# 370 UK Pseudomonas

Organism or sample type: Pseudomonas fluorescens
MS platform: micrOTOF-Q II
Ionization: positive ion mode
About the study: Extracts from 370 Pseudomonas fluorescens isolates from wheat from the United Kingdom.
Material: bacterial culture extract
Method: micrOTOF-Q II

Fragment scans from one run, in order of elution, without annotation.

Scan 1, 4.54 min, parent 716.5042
          mz        Abund
=========================
    237.2085            2
    265.2383            3
    280.2504            5
    281.2543            1
    308.2829            2
    311.2430            3
    339.2755            3
    545.4452            2
    549.4780            1
    550.4794            2
    572.4626            1
    575.4944          100
    576.4961           50
    577.5048           14
    578.5112            3
    670.4383            1
    714.4128            2

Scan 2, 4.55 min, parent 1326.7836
          mz        Abund
=========================
    280.2517            1
    311.2466            2
    549.4783          100
    550.4825           43
    551.4846           11
    552.4855            3
    690.5006           25
    691.5075           10
    692.5146            2

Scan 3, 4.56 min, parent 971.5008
          mz        Abund
=========================
    335.2073          100
    336.2135           17
    337.2133            4
    549.4727            5
    659.2820           94
    660.2851           35
    661.2917           11
    677.2838            4

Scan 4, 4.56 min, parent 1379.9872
          mz        Abund
=========================
    280.2505            1
    549.4789          100
    550.4813           37
    551.4854            8
    552.4904            1
    690.5004           28
    691.5032           10
    692.5084            4

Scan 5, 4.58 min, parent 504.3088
          mz        Abund
=========================
    254.1222           24
    332.1671           40
    392.1862           50
    442.2816           23
    444.2988          100
    445.2936           31
    502.3065           60

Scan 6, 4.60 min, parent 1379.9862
          mz        Abund
=========================
    280.2518            2
    311.2477            1
    549.4798          100
    550.4813           34
    551.4865            8
    552.4902            2
    690.5030           26
    691.5043           11
    692.5096            3

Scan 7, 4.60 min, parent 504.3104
          mz        Abund
=========================
    236.1129           24
    237.1204           17
    254.1276           36
    332.1726           25
    388.2299           18
    392.1960           49
    393.1963           21
    442.2807           18
    444.2964          100
    445.3025           27
    502.3039           47

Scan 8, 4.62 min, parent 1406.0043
          mz        Abund
=========================
    237.2066            2
    280.2560            2
    311.2431            1
    436.2695            1
    465.3496            2
    545.4398            3
    549.4786          100
    550.4816           32
    551.4888            7
    552.4964            2
    571.4568            3
    575.4937           90
    576.4976           40
    577.5037           12
    578.5096            4
    669.4442            3
    686.4681            1
    690.5012           24
    691.5048           10
    692.5126            3
    693.5071            1
    712.4822           15
    713.4855            9
    714.4920            3
    716.5163           27
    717.5195           13
    718.5295            5
    719.5244            2

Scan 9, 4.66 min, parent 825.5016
          mz        Abund
=========================
    311.2805          100

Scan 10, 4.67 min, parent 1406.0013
          mz        Abund
=========================
    163.9929            1
    280.2499            3
    311.2469            2
    462.2935            1
    465.3488            1
    545.4474            2
    549.4794           94
    550.4810           37
    551.4850            8
    552.4890            2
    571.4623            2
    572.4698            2
    575.4946          100
    576.4974           43
    577.5041           14
    578.5104            2
    669.4405            2
    686.4691            1
    690.5016           29
    691.5061           11
    692.5103            2
    712.4823           12
    713.4855            8
    714.4915            2
    716.5186           26
    717.5201           11
    718.5295            3
    719.5416            1

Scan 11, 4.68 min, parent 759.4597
          mz        Abund
=========================
    311.2796          100

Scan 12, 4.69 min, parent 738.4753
          mz        Abund
=========================
    311.2800           29
    563.4958           47
    564.5040           31
    575.4980           39
    576.4868           18
    597.4744           63
    598.4761           28
    695.4569           29
    696.4629           40
    735.4850           18
    736.9331           25
    738.4752          100

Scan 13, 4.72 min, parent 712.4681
          mz        Abund
=========================
    163.9938            4
    237.2098            3
    265.2459            2
    280.2487            5
    308.2857            3
    311.2453            6
    339.2734            2
    549.4774           12
    550.4833            5
    571.4597           14
    572.4650            3
    573.4688            2
    575.4939          100
    576.4993           21
    577.5107            1
    669.4398           11
    670.4396            5
    709.4091            3

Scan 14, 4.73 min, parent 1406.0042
          mz        Abund
=========================
    265.2412            1
    280.2523            2
    311.2435            1
    313.2607            1
    549.4789           90
    550.4816           37
    551.4861            8
    552.4932            1
    571.4608            1
    575.4962          100
    576.4977           40
    577.5053           12
    578.5130            3
    669.4481            2
    690.5029           27
    691.5015           11
    692.5010            3
    712.4846           11
    713.4901            5
    714.4944            2
    716.5178           30
    717.5206           13
    718.5246            5
    719.5317            1

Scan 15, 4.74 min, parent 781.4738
          mz        Abund
=========================
    311.2828          100

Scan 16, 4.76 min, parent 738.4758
          mz        Abund
=========================
    163.9928           26
    184.0624           17
    311.2831           21
    563.4894           32
    564.4991           20
    575.4980           43
    576.4968           21
    597.4767           71
    598.4766           31
    599.4824           12
    695.4539           47
    696.4588           30
    736.4195           21
    736.9178           14
    738.4750          100

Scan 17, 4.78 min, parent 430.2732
          mz        Abund
=========================
    318.1560          100
    319.1566           35
    428.2192           18

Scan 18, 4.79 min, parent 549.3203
          mz        Abund
=========================
    265.0503           13
    377.1841           67
    378.2006           24
    437.2007           51
    438.2000           20
    489.3090          100
    490.3120           23
    546.3698           53
    547.3627           28

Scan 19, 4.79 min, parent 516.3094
          mz        Abund
=========================
    202.1039           21
    248.1134           50
    261.0988            9
    266.1243           50
    267.1294           14
    322.1849           15
    344.1700           26
    345.1728            9
    400.2276           13
    404.1899          100
    405.1922           25
    456.2962           96
    457.3007           20
    514.3595            9

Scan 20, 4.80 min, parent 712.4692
          mz        Abund
=========================
    163.9940            2
    237.2065            2
    265.2395            3
    280.2498            3
    308.2774            1
    311.2569            2
    339.2736            1
    413.1870            1
    549.4792            8
    550.4791            5
    551.4947            1
    571.4615           12
    572.4591            6
    575.4943          100
    576.4995           16
    577.5096            1
    589.4742            1
    669.4374           11
    670.4465            4
    671.4564            1
    709.4265            1

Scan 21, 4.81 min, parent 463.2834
          mz        Abund
=========================
    351.1702          100
    352.1635           27

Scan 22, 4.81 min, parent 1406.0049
          mz        Abund
=========================
    237.2105            2
    265.2377            1
    280.2494            2
    311.2477            3
    313.2608            1
    480.2936            1
    549.4778           92
    550.4807           36
    551.4837            9
    552.4930            2
    571.4579            2
    575.4947          100
    576.4973           41
    577.5020           12
    578.5101            3
    669.4421            1
    690.5026           23
    691.5016           13
    692.5074            3
    712.4810            9
    713.4886            4
    714.4908            1
    716.5170           29
    717.5198           12
    718.5264            5

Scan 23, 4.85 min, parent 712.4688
          mz        Abund
=========================
    163.9925            5
    237.2083            2
    265.2401            2
    280.2471            4
    308.2798            2
    311.2502            2
    339.2776            2
    413.1981            1
    549.4780           10
    550.4823            4
    551.4932            1
    571.4591           11
    572.4659            4
    573.4661            2
    575.4946          100
    576.4993           15
    577.5112            2
    669.4409           12
    670.4453            4

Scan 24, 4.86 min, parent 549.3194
          mz        Abund
=========================
    276.1473           19
    377.1846           60
    378.2101           18
    437.2069           31
    489.3054          100
    490.3123           20
    546.3658           44
    547.3631           21

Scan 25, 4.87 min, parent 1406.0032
          mz        Abund
=========================
    237.2066            2
    280.2495            2
    311.2462            4
    313.2587            1
    480.2997            1
    549.4793           98
    550.4813           34
    551.4890            9
    552.4913            2
    571.4612            1
    572.4645            1
    575.4954          100
    576.4988           35
    577.5029           12
    578.5106            4
    690.5022           27
    691.5073           11
    692.5082            2
    712.4833            5
    713.4861            4
    716.5184           31
    717.5221           14
    718.5297            5

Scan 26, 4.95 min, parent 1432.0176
          mz        Abund
=========================
    280.2476            2
    480.2961            1
    549.4778            5
    550.4817            3
    551.4922            1
    571.4650            1
    575.4959          100
    576.4975           41
    577.5049           14
    578.5064            3
    597.4808            2
    669.4451            1
    690.4979            1
    712.4858            7
    713.4922            4
    714.5003            1
    716.5173           30
    717.5222           13
    718.5245            4
    738.4977            7
    739.5063            3
    740.5099            1

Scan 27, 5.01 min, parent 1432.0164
          mz        Abund
=========================
    265.2371            1
    280.2502            1
    549.4813            6
    550.4816            2
    559.4629            2
    575.4940          100
    576.4968           39
    577.5036           14
    578.5117            2
    597.4726            2
    669.4470            1
    690.4923            1
    695.4593            2
    712.4847            6
    713.4844            3
    716.5164           34
    717.5192           13
    718.5218            4
    719.5242            2
    738.4987            6
    739.5034            5
    740.5082            2

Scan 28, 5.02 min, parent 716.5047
          mz        Abund
=========================
    237.2082            2
    265.2405            2
    280.2512            3
    281.2555            1
    308.2847            1
    311.2455            2
    339.2761            2
    575.4952          100
    576.4973           46
    577.5043           14
    578.5092            2

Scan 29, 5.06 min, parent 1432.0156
          mz        Abund
=========================
    237.2074            1
    280.2486            2
    311.2425            1
    549.4763            4
    550.4789            2
    571.4525            1
    575.4940          100
    576.4969           40
    577.5023           14
    578.5124            4
    690.4918            1
    695.4540            1
    696.4491            1
    700.4839            1
    712.4847            7
    713.4840            3
    716.5172           30
    717.5206           13
    718.5247            6
    719.5356            2
    738.4938            5
    739.4958            3
    740.5085            2

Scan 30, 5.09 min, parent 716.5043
          mz        Abund
=========================
    237.2090            2
    265.2394            2
    280.2506            5
    308.2815            1
    311.2453            2
    339.2767            2
    575.4960          100
    576.4989           46
    577.5045           12
    578.5109            2

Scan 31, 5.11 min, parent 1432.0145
          mz        Abund
=========================
    237.2061            1
    265.2419            1
    280.2554            1
    311.2465            1
    339.2729            1
    549.4783            8
    550.4730            3
    551.4775            1
    559.4489            1
    571.4576            1
    573.4764            2
    575.4960          100
    576.4998           44
    577.5067           17
    578.5117            3
    597.4758            2
    669.4366            1
    690.4988            2
    695.4589            1
    712.4849            6
    713.4937            4
    714.5004            2
    716.5171           35
    717.5214           13
    718.5239            7
    719.5319            1
    738.5033            7
    739.5096            5
    740.5082            2

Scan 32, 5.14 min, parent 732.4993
          mz        Abund
=========================
    184.0587            7
    263.2241            3
    280.2546            4
    306.2571            2
    311.2476            4
    549.4807            3
    559.4724            2
    563.5002            6
    573.4789          100
    574.4836           40
    575.4828           10
    589.5012            3
    591.5231            4
    670.4246            3
    729.4291            3
    730.1964            3
    730.4470           13

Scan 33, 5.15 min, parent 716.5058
          mz        Abund
=========================
    237.2084            2
    265.2407            2
    280.2510            4
    281.2543            1
    308.2841            2
    311.2478            2
    339.2777            2
    575.4967          100
    576.4991           41
    577.5068           13
    578.5120            2

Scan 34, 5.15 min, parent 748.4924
          mz        Abund
=========================
    208.1539            4
    226.1662            3
    237.2072            6
    263.2274            6
    280.2514           10
    281.2592            3
    306.1350            6
    311.2474           15
    312.2644            3
    362.1524            4
    365.2564            6
    380.1712           12
    381.1684            4
    493.3775           18
    494.3820            8
    505.3814            4
    518.4145            3
    573.4785          100
    574.4833           49
    575.4858           15
    589.4697           14
    590.4732            5
    607.4825            9
    608.4941            6
    616.3853            9
    617.3937            5
    745.4426            8
    745.9601            4

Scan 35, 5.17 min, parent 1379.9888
          mz        Abund
=========================
    311.2410            1
    313.2593            1
    549.4790          100
    550.4819           38
    551.4894           13
    552.4904            2
    690.5034           30
    691.5079           11
    692.5090            3

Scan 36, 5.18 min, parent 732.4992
          mz        Abund
=========================
    184.0595            7
    263.2270            6
    280.2563            4
    498.2776            4
    558.2989            3
    563.4951            8
    573.4820          100
    574.4837           46
    575.4818           11
    589.5100            4
    597.4575            3
    670.4262            7
    671.4204            3
    728.9843            4
    729.4453            9
    729.9598            7
    730.4468           21
    730.9796            3

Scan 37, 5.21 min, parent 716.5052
          mz        Abund
=========================
    237.2069            1
    265.2392            2
    280.2504            4
    281.2485            1
    308.2831            2
    311.2462            3
    339.2769            2
    575.4962          100
    576.4987           43
    577.5044           15
    578.5145            2

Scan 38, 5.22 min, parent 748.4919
          mz        Abund
=========================
    208.1531            4
    280.2486            6
    311.2513           10
    362.1585            4
    380.1703           10
    493.3764           24
    494.3832           10
    495.3851            4
    505.3770           10
    506.3758            4
    573.4780          100
    574.4810           44
    575.4880           15
    576.5023            7
    577.5026            4
    589.4803           13
    590.4733            5
    603.5283            6
    607.4759            8
    608.4968            6
    744.9736            3
    745.4498            9
    745.9581            5
    746.4617            9

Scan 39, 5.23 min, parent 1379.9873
          mz        Abund
=========================
    239.2176            1
    280.2496            1
    311.2491            1
    549.4784          100
    550.4829           38
    551.4865           10
    552.4937            2
    553.4964            1
    575.4952            2
    690.5022           28
    691.5053           11
    692.5121            5

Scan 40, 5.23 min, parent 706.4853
          mz        Abund
=========================
    239.2205            2
    278.2345            5
    282.2685            2
    309.2308            3
    311.2547            2
    313.2612            3
    547.4630          100
    548.4642           44
    549.4673            8
    563.4896           16
    564.4929            5
    703.4505            2
    704.4672            2
